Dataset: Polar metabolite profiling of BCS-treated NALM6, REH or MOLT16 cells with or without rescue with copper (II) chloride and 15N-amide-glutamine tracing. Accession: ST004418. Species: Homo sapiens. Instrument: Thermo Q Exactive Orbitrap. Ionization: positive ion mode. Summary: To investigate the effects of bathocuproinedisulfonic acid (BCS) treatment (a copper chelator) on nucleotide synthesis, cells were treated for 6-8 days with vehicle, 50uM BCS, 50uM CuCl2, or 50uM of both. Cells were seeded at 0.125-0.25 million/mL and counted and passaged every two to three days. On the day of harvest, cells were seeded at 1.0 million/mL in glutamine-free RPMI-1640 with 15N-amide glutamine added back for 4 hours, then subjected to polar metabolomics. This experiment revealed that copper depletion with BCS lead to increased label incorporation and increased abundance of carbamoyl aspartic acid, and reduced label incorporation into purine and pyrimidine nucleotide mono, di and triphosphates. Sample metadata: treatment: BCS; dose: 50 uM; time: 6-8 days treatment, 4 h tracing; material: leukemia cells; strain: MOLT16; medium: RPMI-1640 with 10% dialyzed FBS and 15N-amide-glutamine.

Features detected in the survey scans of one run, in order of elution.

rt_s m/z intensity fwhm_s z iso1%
81 85.076 1.2e5 9 - -
81 250.177 8.5e4 51 - -
93 182.191 4.2e5 59 1 13
93 85.076 1.6e5 8 - -
96 73.076 9.5e4 5 - -
101 876.554 5.4e5 15 - -
101 909.543 4.4e5 10 1 41
101 625.516 2.6e5 15 - -
101 339.288 2.4e5 9 - -
101 864.568 1.9e5 6 - -
101 834.527 1.8e5 10 - -
101 862.550 1.7e5 7 - -
101 361.272 1.2e5 6 - -
101 90.282 1.1e5 7 - -
102 762.523 9.6e5 13 1 48
102 885.363 7.5e5 10 1 62
102 902.572 6.8e5 12 1 49
102 882.599 4.4e5 18 1 55
102 880.583 4.3e5 18 1 63
102 577.518 4.1e5 12 - -
102 85.397 3.8e5 16 - -
102 100.509 3.5e5 10 - -
102 932.620 3.2e5 12 - -
102 605.550 3.2e5 7 - -
102 930.604 3.0e5 10 - -
102 85.393 2.9e5 12 - -
102 603.535 2.7e5 15 1 52
102 886.397 2.6e5 10 - -
102 860.535 2.3e5 9 - -
102 87.510 2.2e5 9 - -
102 919.372 1.8e5 9 - -
102 100.621 1.8e5 6 - -
102 901.341 1.5e5 10 - -
102 502.244 1.4e5 10 - -
102 866.581 1.2e5 6 - -
102 100.508 1.2e5 6 - -
102 93.172 1.0e5 6 - -
104 663.452 8.3e5 15 - -
104 680.475 7.5e5 18 1 60
104 90.066 7.1e5 6 - -
104 676.297 5.5e5 13 1 46
104 839.626 5.0e5 32 - -
104 738.539 4.0e5 44 - -
104 672.270 4.0e5 13 1 33
104 869.368 3.9e5 9 1 65
104 536.505 3.7e5 16 - -
104 878.565 3.7e5 9 - -
104 369.350 2.8e5 19 - -
104 79.840 2.4e5 13 - -
104 693.324 2.2e5 6 - -
104 758.215 2.1e5 15 - -
104 637.302 2.0e5 9 - -
104 775.539 1.9e5 35 - -
104 83.393 1.6e5 6 - -
104 599.503 1.6e5 15 - -
105 190.050 8.1e5 20 - -
105 654.330 7.7e5 10 1 33
105 740.520 5.9e5 36 1 58
105 81.505 5.8e5 6 - -
105 815.632 4.4e5 26 - -
105 520.509 4.1e5 22 1 34
105 658.290 3.9e5 12 - -
105 862.623 3.2e5 22 - -
105 84.731 3.2e5 9 - -
105 89.953 3.1e5 9 - -
105 167.034 3.0e5 12 - -
105 877.557 3.0e5 12 - -
105 646.253 2.7e5 13 - -
105 693.524 2.7e5 19 - -
105 692.292 2.6e5 15 - -
105 885.543 2.3e5 10 - -
105 88.513 2.2e5 31 - -
105 690.277 2.0e5 7 - -
105 280.262 1.9e5 7 - -
105 190.145 1.5e5 9 - -
107 449.336 9.6e5 13 1 35
107 279.158 9.4e5 22 1 15
107 748.573 9.2e5 35 - -
107 854.563 8.3e5 17 1 56
107 89.842 6.8e5 16 - -
107 804.548 4.5e5 22 1 52
107 774.630 4.3e5 54 - -
107 824.648 4.1e5 25 - -
107 771.563 3.7e5 38 - -
107 700.567 3.7e5 22 - -
107 85.394 3.7e5 47 - -
107 90.177 3.6e5 26 - -
107 702.536 3.1e5 61 - -
107 764.552 3.1e5 31 - -
107 742.534 3.1e5 22 - -
107 684.197 3.0e5 15 - -
107 801.615 2.7e5 33 - -
107 730.569 2.6e5 28 - -
107 694.532 2.6e5 29 - -
107 89.618 2.5e5 9 - -
107 526.362 2.4e5 15 - -
107 88.065 2.1e5 23 - -
107 749.614 2.0e5 39 - -
107 799.598 1.9e5 16 - -
107 519.406 1.8e5 13 - -
